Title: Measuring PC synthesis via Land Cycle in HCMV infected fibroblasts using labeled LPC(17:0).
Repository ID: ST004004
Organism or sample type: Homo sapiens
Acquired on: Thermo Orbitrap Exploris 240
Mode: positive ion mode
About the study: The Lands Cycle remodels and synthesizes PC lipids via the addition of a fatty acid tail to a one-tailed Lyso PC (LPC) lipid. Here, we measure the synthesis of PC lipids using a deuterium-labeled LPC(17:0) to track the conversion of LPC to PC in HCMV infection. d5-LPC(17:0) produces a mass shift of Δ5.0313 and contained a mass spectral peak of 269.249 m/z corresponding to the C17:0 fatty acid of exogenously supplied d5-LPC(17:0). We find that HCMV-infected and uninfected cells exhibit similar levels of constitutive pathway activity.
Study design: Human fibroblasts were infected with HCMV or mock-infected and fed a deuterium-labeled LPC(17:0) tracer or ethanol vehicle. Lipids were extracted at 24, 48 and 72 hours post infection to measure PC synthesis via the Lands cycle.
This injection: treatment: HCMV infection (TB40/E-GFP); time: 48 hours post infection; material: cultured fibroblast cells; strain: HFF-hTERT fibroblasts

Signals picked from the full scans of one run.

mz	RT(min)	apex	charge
698.6284	7.04	1.3e5	-
831.5716	7.06	4.8e5	-
496.3615	7.06	3.7e5	-
826.5577	7.06	3.4e5	-
402.2081	7.06	3.3e5	-
719.6292	7.06	2.8e5	-
676.5268	7.06	2.3e5	-
828.6103	7.06	2.1e5	-
251.1640	7.06	1.7e5	-
700.5274	7.06	1.7e5	-
511.3733	7.06	1.4e5	-
655.5654	7.07	7.0e5	1
484.2690	7.07	6.5e5	1
915.5942	7.07	5.1e5	1
937.5755	7.07	4.0e5	1
1309.8355	7.07	3.8e5	-
404.2067	7.07	3.6e5	-
512.5036	7.07	3.5e5	-
678.5426	7.07	3.5e5	-
520.3631	7.07	3.0e5	-
492.4260	7.07	2.6e5	-
627.5342	7.07	2.4e5	-
228.9658	7.07	1.5e5	-
712.5259	7.07	1.2e5	-
531.4622	7.07	1.1e5	-
209.1172	7.08	7.0e5	-
856.5839	7.08	5.0e5	1
750.5422	7.08	4.8e5	-
623.5029	7.08	4.6e5	-
1281.8605	7.08	4.1e5	-
792.6100	7.08	3.6e5	-
793.6139	7.08	3.5e5	-
1464.1003	7.08	3.3e5	-
662.5001	7.08	3.2e5	-
419.2622	7.08	2.4e5	-
517.4463	7.08	2.3e5	-
489.4154	7.08	2.2e5	-
502.4100	7.08	2.0e5	-
800.5442	7.08	1.8e5	-
972.7326	7.10	7.6e5	-
554.5140	7.10	7.3e5	-
800.5789	7.10	5.5e5	-
824.5789	7.10	5.2e5	1
808.4855	7.10	3.2e5	-
974.7043	7.10	2.8e5	-
816.5053	7.10	2.7e5	-
903.5940	7.11	7.3e5	-
576.4959	7.11	4.0e5	-
599.5029	7.11	3.8e5	-
429.3106	7.11	2.2e5	-
802.5586	7.11	2.1e5	-
698.2550	7.11	2.0e5	-
832.2389	7.11	1.6e5	-
794.5888	7.12	6.4e5	1
766.4745	7.12	3.9e5	1
784.4853	7.12	3.3e5	-
572.4365	7.12	2.4e5	-
891.5941	7.14	7.7e5	-
925.5757	7.14	5.6e5	1
546.4855	7.14	4.9e5	-
882.6205	7.14	4.8e5	1
812.4932	7.14	2.7e5	-
913.5759	7.15	7.1e5	1
866.6254	7.15	4.9e5	-
799.5448	7.15	4.1e5	-
904.5978	7.15	4.0e5	-
1335.8509	7.16	7.0e5	1
1357.8333	7.16	6.6e5	1
823.5256	7.16	5.3e5	-
441.2247	7.16	4.8e5	-
398.3628	7.16	2.7e5	-
812.6151	7.16	2.6e5	-
406.3446	7.16	1.9e5	-
509.5038	7.18	6.1e5	-
880.6021	7.18	4.4e5	1
739.5074	7.18	3.8e5	-
710.5111	7.18	3.3e5	-
873.5411	7.18	2.9e5	-
1000.7200	7.18	2.7e5	-
394.3466	7.18	2.7e5	-
419.3155	7.18	2.4e5	-
788.6152	7.18	1.7e5	-
816.5495	7.18	1.7e5	-
896.5363	7.18	1.3e5	-
552.5710	7.19	4.8e5	-
820.5239	7.19	3.7e5	-
743.6056	7.19	3.0e5	-
892.5976	7.19	2.5e5	-
726.5042	7.19	2.2e5	-
967.6316	7.21	5.6e5	1
540.5347	7.21	4.8e5	-
962.6760	7.21	4.8e5	1
839.5117	7.21	3.6e5	-
611.1842	7.21	1.9e5	-
835.5255	7.22	7.3e5	-
1080.7400	7.22	5.3e5	-
1102.7211	7.22	3.8e5	-
900.6668	7.22	3.2e5	1
625.5184	7.22	2.7e5	-
1603.0953	7.22	2.6e5	-
